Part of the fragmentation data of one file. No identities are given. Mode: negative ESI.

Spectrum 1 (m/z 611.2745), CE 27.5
67.019 6
96.960 100
158.038 5
223.077 23
224.084 4
237.092 15
345.186 14
363.197 11
407.187 35
433.201 17

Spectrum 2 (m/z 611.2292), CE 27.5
107.050 13
135.045 42
225.092 12
226.100 55
241.124 100
255.066 42
311.165 15
355.155 99
356.158 9
611.229 72

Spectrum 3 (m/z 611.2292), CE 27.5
158.037 23
211.077 15
223.077 66
235.077 18
237.092 47
345.186 39
363.197 39
407.186 100
433.202 90
611.228 100

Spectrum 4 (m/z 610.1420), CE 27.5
59.014 7
61.988 100
71.014 2
113.025 2
213.056 2
269.046 13
284.069 24
299.093 26
610.143 2

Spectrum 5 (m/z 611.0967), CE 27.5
61.988 15
96.960 100
223.077 16
224.754 9
277.087 19
355.156 11
407.186 33
431.186 12
433.203 20
593.218 18

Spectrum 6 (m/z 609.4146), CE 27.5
95.050 29
195.139 8
223.134 8
246.124 14
278.114 65
293.213 100
294.216 6
300.028 6
315.194 26
609.420 10

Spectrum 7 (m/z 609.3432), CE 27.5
135.045 5
225.092 31
226.100 8
237.092 8
241.124 11
295.171 42
339.160 100
340.163 7
355.155 21
609.346 7

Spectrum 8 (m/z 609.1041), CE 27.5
124.017 100
139.040 49
281.046 13
297.039 10
428.054 36
443.077 28
454.033 44
455.040 19
469.057 52
609.101 63

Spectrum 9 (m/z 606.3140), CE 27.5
61.988 100

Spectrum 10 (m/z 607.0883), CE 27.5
132.022 4
208.053 5
223.041 8
251.035 8
252.043 66
267.066 100
268.070 6
310.012 5
325.036 5
607.089 38

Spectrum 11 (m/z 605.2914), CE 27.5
157.066 21
201.056 43
219.066 11
229.051 12
255.067 25
349.217 79
361.217 12
375.233 100
587.281 27
605.292 73

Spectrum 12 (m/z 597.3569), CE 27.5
59.014 96
61.069 86
97.032 74
282.109 100
512.392 89

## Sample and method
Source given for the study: Amorpha fruticosa
Mass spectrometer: Q Exactive
Project: Reference metabolome of Amorpha fruticosa, several tissues, redundant spectra removed
